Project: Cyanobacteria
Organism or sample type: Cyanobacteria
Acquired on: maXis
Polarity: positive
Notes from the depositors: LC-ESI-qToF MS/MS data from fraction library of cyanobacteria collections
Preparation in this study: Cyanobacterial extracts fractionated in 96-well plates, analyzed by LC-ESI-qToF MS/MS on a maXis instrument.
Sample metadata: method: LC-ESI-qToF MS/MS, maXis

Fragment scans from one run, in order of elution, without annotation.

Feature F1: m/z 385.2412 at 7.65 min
{"mzs": [119.044,123.038,138.062,151.105,167.069,179.066,180.072,210.107,218.126,219.099,220.105,233.108,235.126,241.154,242.165,247.128,253.154,257.152,258.158,259.130,260.131,298.186,299.163,339.188,341.178,367.224,383.253,383.313],
 "intensities": [6,9,6,6,24,100,10,6,9,21,18,6,7,7,7,31,31,8,9,12,8,21,14,7,31,25,94,11]}

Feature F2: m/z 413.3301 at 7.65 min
{"mzs": [121.063,155.105,162.942,171.114,197.079,197.132,221.112,257.219,287.262,301.187,329.179,334.873,337.230,347.196,348.183,353.073,354.162,357.150,365.180,371.166,371.248,372.165,397.345,398.216,411.176,411.247,411.310,411.366],
 "intensities": [60,62,79,64,100,52,64,62,53,77,57,52,74,68,52,57,57,56,91,73,56,69,55,52,56,52,57,55]}

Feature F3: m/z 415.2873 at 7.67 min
{"mzs": [121.100,133.104,156.115,196.125,204.098,206.150,229.142,233.109,247.162,262.839,287.151,301.194,305.051,312.197,316.223,334.199,347.052,347.192,348.213,365.751,366.852,369.261,371.226,371.262,395.299,395.358,413.323,413.416],
 "intensities": [8,8,7,8,12,7,7,7,8,8,9,7,9,8,9,6,9,24,7,7,7,10,7,16,7,7,100,6]}

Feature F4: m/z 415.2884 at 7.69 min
{"mzs": [141.073,158.021,184.082,199.036,199.150,235.180,251.061,281.179,287.104,294.178,294.786,305.197,315.165,316.159,320.673,341.674,345.208,347.193,348.197,351.243,371.164,371.251,379.001,385.976,387.181,397.006,413.323,413.372],
 "intensities": [7,7,7,5,6,7,7,6,5,5,6,6,5,6,8,6,7,15,7,7,5,5,5,5,5,7,100,5]}

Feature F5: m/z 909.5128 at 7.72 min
{"mzs": [171.078,184.076,190.087,313.277,367.128,407.140,427.154,428.224,475.317,481.184,497.301,547.303,564.293,573.271,576.313,615.312,654.400,725.492,737.352,738.364,763.403,798.785,823.423,824.416,863.459,894.493,906.539,907.462],
 "intensities": [38,38,43,65,58,38,38,38,60,45,38,40,39,45,49,53,49,40,100,75,40,39,42,50,45,40,42,42]}

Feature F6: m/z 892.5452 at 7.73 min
{"mzs": [104.109,183.192,184.071,201.027,255.101,301.087,313.277,314.184,329.119,369.154,373.123,385.202,497.306,498.307,513.297,543.311,625.358,626.363,665.391,679.399,680.409,707.443,708.412,719.399,763.397,767.409,815.432,875.508],
 "intensities": [10,9,100,9,10,18,28,9,13,15,11,10,22,16,10,11,62,16,10,12,9,9,9,13,12,10,12,12]}

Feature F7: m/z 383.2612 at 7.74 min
{"mzs": [135.116,149.101,149.130,156.093,173.132,178.095,179.068,195.101,218.131,219.098,226.951,230.240,236.130,243.105,259.128,259.167,264.180,295.094,299.163,313.197,329.887,339.201,341.207,358.223,361.973,365.682,366.215,367.219],
 "intensities": [30,34,30,29,34,37,79,32,29,100,36,33,36,35,29,30,29,37,44,32,33,48,30,32,32,30,32,32]}

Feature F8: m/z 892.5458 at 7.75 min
{"mzs": [184.072,185.045,200.139,303.065,313.273,314.277,315.102,318.087,329.126,377.263,401.150,413.695,497.306,498.309,535.267,586.468,613.358,625.352,626.358,660.348,679.404,709.434,711.368,737.413,834.777,859.530,876.529,890.522],
 "intensities": [100,10,10,10,20,17,14,11,12,21,10,11,32,22,12,10,12,47,23,10,18,12,11,16,10,12,11,10]}

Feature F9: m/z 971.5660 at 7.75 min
{"mzs": [107.084,167.082,255.174,263.065,277.182,309.100,313.275,314.272,315.045,335.179,337.054,337.215,347.159,374.311,390.749,405.265,455.129,529.386,540.484,577.226,638.596,660.340,668.816,716.300,836.820,872.456,959.485,971.559],
 "intensities": [10,11,11,10,15,11,47,12,11,11,10,13,10,10,10,10,11,11,11,11,11,12,10,13,11,11,9,100]}

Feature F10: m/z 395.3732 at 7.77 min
{"mzs": [105.076,117.069,127.035,131.085,132.998,133.100,137.080,137.134,139.146,145.102,147.117,149.142,151.002,151.147,155.020,159.115,172.120,211.043,214.183,231.050,231.210,255.216,285.177,297.252,301.045,312.201,317.188,395.367],
 "intensities": [10,10,10,25,10,19,12,10,11,20,10,10,11,10,10,26,11,10,10,10,10,12,19,10,11,11,12,100]}

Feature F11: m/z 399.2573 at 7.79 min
{"mzs": [137.058,158.076,191.103,192.114,195.099,215.104,231.138,232.142,235.136,245.149,258.158,271.165,272.168,275.164,311.195,311.912,312.206,313.206,314.215,329.209,330.211,341.177,344.782,353.204,380.210,381.238,397.227,399.252],
 "intensities": [6,5,8,7,7,8,9,16,5,7,7,48,14,12,15,5,100,22,7,25,9,7,6,9,5,13,6,66]}

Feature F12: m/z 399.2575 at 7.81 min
{"mzs": [124.052,181.129,191.101,192.110,218.123,231.135,232.140,271.165,272.171,290.147,299.192,311.197,312.205,313.209,314.221,329.208,330.216,341.202,342.217,353.207,354.211,355.207,356.195,357.200,381.237,382.242,396.265,397.232],
 "intensities": [5,5,11,11,5,11,7,43,10,4,5,15,100,17,4,12,8,10,6,65,21,6,5,6,26,6,5,5]}
